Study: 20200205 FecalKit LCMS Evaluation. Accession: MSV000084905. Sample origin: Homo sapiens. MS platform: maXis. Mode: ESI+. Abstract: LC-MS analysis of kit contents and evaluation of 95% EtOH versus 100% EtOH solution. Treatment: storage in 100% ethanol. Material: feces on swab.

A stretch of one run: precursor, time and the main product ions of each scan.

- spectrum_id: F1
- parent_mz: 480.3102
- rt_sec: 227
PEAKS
166.068,"4"
168.080,"9"
180.085,"6"
331.151,"7"
359.150,"19"
382.338,"100"
383.340,"26"
400.351,"30"
401.354,"7"
480.310,"89"
$$$$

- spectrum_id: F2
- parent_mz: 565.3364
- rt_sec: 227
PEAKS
180.083,"57"
255.136,"26"
287.163,"29"
315.161,"73"
422.235,"74"
441.256,"29"
547.325,"62"
548.331,"35"
563.353,"62"
565.338,"100"
$$$$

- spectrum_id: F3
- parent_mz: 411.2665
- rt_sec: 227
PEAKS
86.064,"8"
117.043,"12"
120.054,"9"
180.082,"25"
344.652,"8"
351.240,"10"
392.185,"10"
408.745,"9"
409.242,"17"
411.264,"100"
$$$$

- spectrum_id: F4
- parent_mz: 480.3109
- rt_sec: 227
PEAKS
180.081,"4"
271.133,"3"
359.151,"16"
382.339,"75"
383.343,"22"
384.348,"4"
400.350,"30"
401.355,"6"
463.259,"3"
480.309,"100"
$$$$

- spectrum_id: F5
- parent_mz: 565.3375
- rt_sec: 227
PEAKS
180.082,"30"
315.160,"47"
422.238,"78"
423.244,"46"
424.249,"32"
440.250,"25"
441.258,"20"
547.322,"67"
563.358,"71"
565.340,"100"
$$$$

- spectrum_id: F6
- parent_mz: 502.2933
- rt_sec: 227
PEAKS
93.042,"5"
180.081,"14"
181.085,"5"
345.169,"5"
374.140,"4"
382.337,"48"
383.344,"14"
384.344,"8"
500.286,"4"
502.293,"100"
$$$$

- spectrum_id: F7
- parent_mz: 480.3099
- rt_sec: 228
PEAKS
126.067,"5"
180.083,"8"
359.152,"15"
380.326,"8"
382.338,"57"
383.343,"23"
400.352,"19"
401.350,"5"
478.253,"5"
480.310,"100"
$$$$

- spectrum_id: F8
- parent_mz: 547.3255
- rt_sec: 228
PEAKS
180.081,"16"
225.123,"15"
271.131,"13"
272.140,"25"
297.146,"32"
298.158,"62"
299.156,"14"
422.234,"32"
545.310,"36"
547.329,"100"
$$$$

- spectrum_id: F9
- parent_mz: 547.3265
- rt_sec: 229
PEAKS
225.120,"24"
271.132,"15"
272.138,"34"
297.146,"33"
298.154,"83"
299.159,"18"
422.237,"39"
423.242,"17"
545.310,"40"
547.326,"100"
$$$$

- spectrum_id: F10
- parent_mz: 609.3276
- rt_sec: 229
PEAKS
164.048,"9"
180.082,"100"
181.085,"14"
287.125,"7"
303.159,"96"
304.163,"19"
482.223,"15"
484.241,"10"
607.313,"13"
609.327,"22"
$$$$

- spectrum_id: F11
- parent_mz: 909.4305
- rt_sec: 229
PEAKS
258.096,"6"
289.137,"5"
293.175,"5"
303.157,"8"
507.206,"8"
615.268,"6"
643.267,"8"
644.274,"11"
907.406,"5"
909.435,"100"
$$$$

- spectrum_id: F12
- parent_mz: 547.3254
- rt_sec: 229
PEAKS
213.120,"22"
272.136,"43"
273.143,"18"
297.148,"49"
298.157,"64"
299.154,"26"
345.172,"18"
422.239,"41"
545.319,"22"
547.331,"100"
$$$$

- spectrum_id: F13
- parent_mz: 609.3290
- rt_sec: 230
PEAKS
180.081,"100"
181.084,"9"
287.124,"7"
303.159,"83"
304.162,"14"
482.224,"8"
483.227,"7"
484.241,"10"
607.313,"12"
609.329,"21"
$$$$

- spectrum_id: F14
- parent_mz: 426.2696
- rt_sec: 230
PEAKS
122.071,"12"
168.075,"8"
180.083,"11"
182.066,"9"
230.108,"9"
241.152,"9"
300.175,"9"
301.180,"54"
302.186,"15"
426.267,"100"
$$$$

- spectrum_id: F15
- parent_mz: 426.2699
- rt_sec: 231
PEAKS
150.071,"15"
180.082,"19"
258.134,"8"
293.174,"9"
300.174,"10"
301.179,"56"
302.180,"12"
424.182,"8"
424.275,"8"
426.269,"100"
$$$$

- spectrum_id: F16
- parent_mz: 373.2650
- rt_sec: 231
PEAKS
109.077,"27"
119.059,"31"
147.092,"32"
193.101,"27"
227.134,"28"
247.152,"38"
355.255,"100"
356.258,"49"
371.200,"28"
373.266,"72"
$$$$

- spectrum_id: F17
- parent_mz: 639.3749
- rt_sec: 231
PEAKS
301.146,"12"
329.139,"13"
343.156,"20"
344.163,"51"
345.165,"13"
468.244,"75"
469.250,"36"
593.333,"100"
594.336,"42"
639.375,"55"
$$$$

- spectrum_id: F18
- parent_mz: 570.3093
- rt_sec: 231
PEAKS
120.052,"28"
180.079,"31"
255.197,"27"
278.085,"30"
395.306,"20"
412.314,"38"
472.332,"18"
510.288,"44"
567.354,"21"
570.305,"100"
$$$$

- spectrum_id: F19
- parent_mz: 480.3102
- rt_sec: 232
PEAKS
382.338,"100"
383.342,"31"
384.347,"4"
400.352,"4"
480.312,"21"
$$$$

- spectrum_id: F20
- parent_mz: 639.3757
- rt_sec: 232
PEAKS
211.105,"8"
285.146,"9"
301.142,"19"
343.154,"20"
344.163,"50"
468.244,"68"
469.252,"23"
593.334,"100"
594.335,"33"
639.378,"44"
$$$$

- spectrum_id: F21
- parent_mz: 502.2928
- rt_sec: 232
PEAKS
84.049,"3"
168.042,"3"
168.088,"2"
180.082,"7"
210.058,"5"
382.339,"100"
383.342,"25"
384.347,"2"
470.246,"2"
502.291,"86"
$$$$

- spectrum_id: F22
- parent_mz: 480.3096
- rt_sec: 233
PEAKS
382.339,"100"
383.341,"31"
384.345,"4"
480.309,"29"
$$$$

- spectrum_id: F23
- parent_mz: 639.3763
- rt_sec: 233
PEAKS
180.081,"32"
285.147,"20"
301.143,"18"
343.154,"26"
344.162,"50"
468.244,"88"
469.247,"34"
593.332,"100"
594.337,"36"
639.374,"50"
$$$$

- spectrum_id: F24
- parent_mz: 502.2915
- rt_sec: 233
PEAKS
91.021,"4"
170.033,"4"
180.084,"9"
210.057,"12"
305.171,"4"
307.048,"3"
382.337,"100"
383.340,"33"
484.234,"4"
502.292,"88"
$$$$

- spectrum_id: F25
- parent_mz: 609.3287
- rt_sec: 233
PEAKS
124.050,"8"
180.082,"100"
181.085,"13"
182.061,"7"
303.158,"88"
304.162,"15"
305.173,"8"
484.240,"27"
485.243,"9"
609.329,"38"
$$$$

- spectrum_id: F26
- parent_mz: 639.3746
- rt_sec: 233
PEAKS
180.082,"59"
303.157,"25"
343.154,"30"
344.162,"66"
347.150,"24"
468.244,"76"
469.249,"20"
593.333,"100"
594.334,"35"
639.377,"35"
$$$$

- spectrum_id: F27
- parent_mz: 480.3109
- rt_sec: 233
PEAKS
126.065,"3"
168.083,"3"
180.082,"4"
190.071,"3"
313.143,"8"
382.339,"100"
383.342,"31"
400.349,"7"
478.304,"3"
480.311,"16"
$$$$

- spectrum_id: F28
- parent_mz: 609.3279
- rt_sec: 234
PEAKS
124.048,"5"
164.048,"5"
180.081,"100"
181.085,"8"
303.158,"89"
304.162,"17"
305.172,"8"
484.240,"29"
485.242,"9"
609.328,"37"
$$$$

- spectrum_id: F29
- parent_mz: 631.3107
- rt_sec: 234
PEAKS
180.082,"48"
202.066,"15"
204.046,"26"
293.175,"14"
305.168,"14"
325.143,"19"
329.134,"97"
330.137,"15"
629.288,"16"
631.310,"100"
$$$$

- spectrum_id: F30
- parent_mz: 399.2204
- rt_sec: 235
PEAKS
107.021,"17"
108.053,"5"
150.066,"8"
168.080,"67"
274.130,"28"
275.136,"5"
275.161,"16"
293.174,"100"
294.177,"20"
399.222,"49"
$$$$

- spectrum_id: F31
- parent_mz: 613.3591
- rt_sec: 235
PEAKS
138.066,"2"
180.081,"100"
181.085,"17"
303.160,"4"
304.160,"3"
305.174,"28"
306.177,"5"
610.332,"2"
611.337,"3"
613.361,"15"
$$$$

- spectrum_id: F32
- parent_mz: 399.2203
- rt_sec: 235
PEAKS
107.021,"13"
150.068,"14"
168.081,"100"
169.084,"11"
180.084,"11"
274.131,"30"
275.160,"22"
293.174,"89"
294.177,"30"
399.220,"51"
$$$$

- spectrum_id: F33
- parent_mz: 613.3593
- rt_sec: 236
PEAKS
180.082,"100"
181.085,"13"
303.159,"3"
305.175,"45"
306.177,"8"
611.340,"2"
613.360,"20"
$$$$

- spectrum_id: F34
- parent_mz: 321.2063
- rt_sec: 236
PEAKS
121.066,"5"
126.066,"5"
136.087,"46"
178.100,"9"
180.082,"6"
194.098,"10"
196.115,"100"
197.118,"10"
261.182,"19"
321.207,"44"
$$$$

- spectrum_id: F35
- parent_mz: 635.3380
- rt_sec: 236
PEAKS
180.082,"42"
202.067,"20"
204.043,"15"
327.158,"10"
331.152,"76"
332.153,"27"
343.161,"9"
343.183,"10"
633.339,"10"
635.346,"100"
$$$$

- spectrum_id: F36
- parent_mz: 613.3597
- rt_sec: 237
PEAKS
126.066,"3"
180.082,"100"
181.085,"12"
303.156,"2"
305.175,"51"
306.179,"8"
611.346,"3"
613.360,"22"
$$$$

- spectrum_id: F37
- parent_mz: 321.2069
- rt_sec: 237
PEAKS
119.059,"6"
126.068,"10"
136.087,"37"
178.102,"12"
194.099,"7"
196.114,"100"
197.116,"12"
261.183,"9"
262.189,"6"
321.207,"40"
$$$$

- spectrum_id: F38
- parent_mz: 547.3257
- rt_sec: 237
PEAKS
225.121,"7"
299.163,"100"
300.169,"42"
301.178,"33"
302.182,"8"
423.243,"8"
424.254,"22"
426.271,"14"
545.341,"7"
547.325,"47"
$$$$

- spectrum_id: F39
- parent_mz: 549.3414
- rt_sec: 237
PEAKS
227.135,"4"
299.163,"50"
300.170,"36"
301.179,"23"
302.179,"5"
424.253,"15"
425.257,"8"
426.266,"10"
547.327,"29"
549.341,"100"
$$$$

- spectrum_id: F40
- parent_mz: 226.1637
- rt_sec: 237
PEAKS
83.053,"16"
86.028,"13"
95.054,"17"
97.071,"40"
155.080,"13"
162.067,"13"
180.151,"17"
206.093,"13"
208.154,"30"
226.163,"100"
$$$$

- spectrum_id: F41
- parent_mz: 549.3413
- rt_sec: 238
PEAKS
227.137,"5"
271.129,"4"
299.163,"50"
300.170,"59"
301.177,"18"
424.252,"11"
425.260,"10"
426.265,"7"
547.325,"6"
549.343,"100"
$$$$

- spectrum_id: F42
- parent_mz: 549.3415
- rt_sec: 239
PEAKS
225.121,"5"
241.154,"4"
271.130,"5"
299.163,"47"
300.170,"67"
301.175,"16"
424.252,"8"
425.260,"10"
426.267,"5"
549.342,"100"
$$$$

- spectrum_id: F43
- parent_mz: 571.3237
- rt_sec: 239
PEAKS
180.080,"11"
321.145,"21"
322.154,"16"
323.163,"11"
402.245,"6"
439.249,"5"
446.241,"11"
447.240,"7"
448.253,"12"
571.323,"100"
$$$$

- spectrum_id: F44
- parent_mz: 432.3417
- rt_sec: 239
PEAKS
133.080,"5"
146.002,"13"
161.111,"8"
162.109,"6"
180.080,"5"
396.324,"5"
414.330,"100"
415.331,"27"
416.335,"5"
432.341,"45"
$$$$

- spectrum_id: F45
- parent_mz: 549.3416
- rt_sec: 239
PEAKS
225.122,"5"
227.137,"5"
271.130,"5"
299.163,"55"
300.171,"79"
301.175,"16"
424.254,"8"
425.260,"12"
426.265,"4"
549.342,"100"
$$$$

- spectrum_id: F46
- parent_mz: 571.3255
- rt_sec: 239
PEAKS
148.051,"7"
180.082,"9"
321.150,"18"
322.155,"17"
323.161,"20"
402.248,"8"
446.236,"33"
447.239,"7"
448.253,"13"
571.322,"100"
$$$$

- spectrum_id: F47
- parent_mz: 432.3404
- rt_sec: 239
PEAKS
112.049,"4"
147.092,"7"
161.112,"4"
162.108,"11"
255.198,"4"
396.321,"4"
414.222,"5"
414.331,"75"
415.335,"23"
432.341,"100"
$$$$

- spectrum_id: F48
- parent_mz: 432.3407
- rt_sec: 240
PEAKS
140.080,"3"
161.109,"3"
162.105,"6"
180.082,"3"
293.198,"3"
396.315,"4"
414.330,"67"
415.332,"18"
416.338,"4"
432.342,"100"
$$$$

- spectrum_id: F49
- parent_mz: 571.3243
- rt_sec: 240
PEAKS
180.083,"6"
281.148,"5"
321.146,"17"
322.153,"21"
323.162,"10"
446.234,"25"
447.241,"14"
448.250,"13"
569.307,"5"
571.325,"100"
$$$$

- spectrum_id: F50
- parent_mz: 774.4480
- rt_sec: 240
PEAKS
180.081,"21"
197.088,"10"
345.169,"18"
357.170,"70"
358.171,"10"
482.259,"8"
649.357,"41"
650.361,"15"
651.373,"6"
774.446,"100"
$$$$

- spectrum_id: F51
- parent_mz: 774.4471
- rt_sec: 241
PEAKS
180.081,"22"
197.088,"14"
345.170,"12"
357.171,"58"
358.176,"11"
482.263,"13"
649.363,"31"
650.367,"14"
651.367,"7"
774.447,"100"
$$$$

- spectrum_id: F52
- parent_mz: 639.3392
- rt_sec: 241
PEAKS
168.044,"7"
180.082,"100"
181.085,"11"
305.174,"15"
345.171,"5"
347.151,"93"
348.154,"21"
470.259,"8"
636.344,"5"
639.339,"22"
$$$$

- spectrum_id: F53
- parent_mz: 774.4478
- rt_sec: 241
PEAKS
180.082,"12"
197.088,"15"
344.160,"4"
345.170,"14"
357.171,"58"
358.172,"15"
470.257,"4"
649.359,"28"
650.363,"14"
774.447,"100"
$$$$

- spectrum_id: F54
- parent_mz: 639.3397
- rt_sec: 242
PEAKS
168.044,"6"
180.081,"98"
181.085,"13"
305.175,"15"
306.178,"3"
345.171,"5"
347.151,"100"
348.154,"19"
470.261,"8"
639.340,"23"
$$$$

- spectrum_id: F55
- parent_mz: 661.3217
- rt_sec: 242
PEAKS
148.051,"9"
180.082,"22"
202.065,"26"
315.156,"21"
316.163,"7"
327.156,"14"
357.133,"61"
358.134,"10"
369.133,"10"
661.323,"100"
$$$$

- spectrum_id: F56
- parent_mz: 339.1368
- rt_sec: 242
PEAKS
120.054,"10"
180.081,"100"
181.086,"20"
189.996,"8"
206.030,"12"
208.009,"26"
224.042,"8"
226.021,"8"
337.288,"8"
339.138,"10"
$$$$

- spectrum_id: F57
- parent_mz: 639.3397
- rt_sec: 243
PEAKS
168.044,"5"
180.082,"89"
181.085,"10"
305.175,"15"
345.171,"5"
347.151,"100"
348.154,"21"
349.157,"3"
470.259,"8"
639.340,"26"
$$$$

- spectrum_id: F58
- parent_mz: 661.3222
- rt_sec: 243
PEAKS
180.081,"18"
181.083,"5"
202.065,"31"
315.158,"28"
316.161,"7"
327.159,"11"
357.134,"69"
358.139,"10"
369.132,"8"
661.323,"100"
$$$$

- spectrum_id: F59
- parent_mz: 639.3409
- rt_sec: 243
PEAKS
168.044,"4"
180.082,"100"
181.086,"10"
305.173,"11"
345.168,"5"
347.150,"72"
348.153,"15"
470.259,"6"
471.261,"3"
639.340,"15"
$$$$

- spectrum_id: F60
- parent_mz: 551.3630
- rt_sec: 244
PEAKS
241.156,"6"
299.162,"16"
300.173,"32"
301.178,"62"
302.182,"12"
425.265,"5"
426.269,"58"
427.272,"20"
549.343,"22"
551.356,"100"
$$$$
